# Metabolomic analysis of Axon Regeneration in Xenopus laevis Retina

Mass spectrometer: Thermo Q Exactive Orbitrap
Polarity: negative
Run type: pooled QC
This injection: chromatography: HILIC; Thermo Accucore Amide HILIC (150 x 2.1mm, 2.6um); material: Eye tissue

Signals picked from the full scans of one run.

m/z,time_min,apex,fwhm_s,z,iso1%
104.9527,6.94,7.5e3,8,-,-
92.9268,6.94,6.6e3,8,-,-
94.9238,6.94,4.2e3,8,-,-
84.9499,6.94,3.3e3,6,-,-
169.8732,6.94,1.6e3,19,-,-
119.0339,6.94,6.6e2,25,-,-
155.8733,6.94,5.4e2,30,-,-
194.9148,6.99,1.2e3,22,-,-
142.9089,6.99,6.2e2,22,-,-
256.9030,6.99,5.0e2,17,-,-
159.8443,6.99,4.6e2,19,-,-
789.4752,7.02,6.8e2,11,-,-
82.9706,7.04,1.3e4,6,-,-
180.8990,7.07,6.5e3,24,-,-
189.9310,7.07,5.5e3,6,-,-
157.0110,7.07,2.4e3,6,-,-
140.9118,7.07,1.1e3,25,-,-
218.9631,7.07,1.1e3,9,-,-
152.8828,7.07,1.0e3,11,-,-
789.4580,7.07,9.5e2,25,-,-
220.8709,7.07,9.1e2,17,-,-
214.1346,7.07,7.9e2,19,-,-
211.0648,7.07,7.6e2,20,-,-
376.9039,7.07,4.3e2,16,-,-
170.8718,7.09,5.1e2,28,-,-
82.9706,7.15,1.8e4,6,-,-
92.0058,7.15,1.4e4,11,-,-
91.0039,7.15,3.8e3,17,-,-
107.9927,7.15,2.4e3,9,-,-
96.9209,7.15,9.5e2,16,-,-
90.9791,7.15,7.5e2,14,-,-
87.7169,7.20,9.2e2,11,-,-
87.7197,7.23,8.9e2,8,-,-
789.4437,7.23,7.7e2,25,-,-
134.8639,7.25,1.1e4,9,-,-
231.9315,7.25,1.6e3,8,-,-
247.8903,7.25,1.6e3,12,-,-
286.8618,7.25,9.1e2,47,-,-
520.9107,7.25,8.9e2,27,-,-
167.9310,7.25,7.8e2,9,-,-
